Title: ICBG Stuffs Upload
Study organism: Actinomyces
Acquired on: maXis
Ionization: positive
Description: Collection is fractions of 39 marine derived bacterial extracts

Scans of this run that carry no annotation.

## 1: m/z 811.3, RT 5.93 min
{"ms2": [[65.5, 6], [108.0, 6], [215.9, 6], [349.2, 6], [409.2, 9], [409.2, 7], [425.1, 100], [426.1, 30], [427.1, 20], [428.1, 8]]}

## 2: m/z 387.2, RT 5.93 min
{"ms2": [[103.0, 19], [104.1, 25], [105.1, 100], [106.1, 19], [121.1, 43], [158.9, 18], [257.1, 18], [281.9, 25], [340.9, 19], [350.9, 18]]}

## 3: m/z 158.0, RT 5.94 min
{"ms2": [[89.5, 56], [107.0, 51], [116.0, 31], [116.0, 38], [125.0, 100], [134.0, 77], [135.0, 52], [135.9, 32], [144.1, 36], [153.0, 48]]}

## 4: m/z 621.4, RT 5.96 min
{"ms2": [[131.1, 23], [151.6, 22], [192.4, 23], [207.1, 25], [216.6, 23], [236.2, 26], [251.1, 23], [389.2, 23], [428.9, 29], [621.4, 100]]}

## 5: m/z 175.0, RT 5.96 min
{"ms2": [[47.8, 40], [90.9, 46], [116.0, 66], [132.0, 48], [139.0, 100], [157.0, 99], [159.0, 62], [160.1, 40], [168.0, 43], [175.0, 73]]}

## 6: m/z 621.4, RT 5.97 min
{"ms2": [[133.1, 25], [146.1, 25], [275.2, 26], [317.2, 26], [542.9, 28], [543.3, 27], [580.3, 25], [587.1, 28], [604.0, 28], [621.4, 100]]}

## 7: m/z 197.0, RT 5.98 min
{"ms2": [[53.8, 30], [101.0, 27], [122.9, 34], [139.0, 100], [157.0, 43], [158.0, 40], [169.1, 40], [175.0, 82], [176.0, 32], [177.0, 44]]}

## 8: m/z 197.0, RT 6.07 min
{"ms2": [[115.6, 44], [119.0, 32], [123.0, 31], [135.0, 33], [137.9, 33], [139.0, 100], [157.0, 87], [158.0, 56], [176.9, 33], [177.0, 32]]}

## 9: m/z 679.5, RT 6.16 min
{"ms2": [[219.6, 20], [257.2, 22], [322.5, 20], [351.2, 19], [362.9, 19], [400.9, 17], [648.7, 18], [667.1, 18], [667.9, 20], [679.5, 100]]}

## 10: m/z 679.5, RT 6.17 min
{"ms2": [[149.1, 25], [249.1, 29], [265.1, 23], [373.1, 23], [442.6, 34], [511.0, 25], [623.4, 26], [663.4, 26], [667.4, 23], [679.4, 100]]}

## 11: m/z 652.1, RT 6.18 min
{"ms2": [[102.1, 84], [133.1, 85], [180.4, 88], [213.1, 77], [218.1, 93], [477.9, 81], [612.7, 89], [630.9, 81], [650.1, 96], [650.5, 100]]}

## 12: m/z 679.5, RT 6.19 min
{"ms2": [[109.1, 26], [177.1, 26], [202.1, 24], [215.1, 23], [360.2, 23], [379.4, 23], [477.8, 23], [623.4, 25], [648.4, 23], [679.5, 100]]}
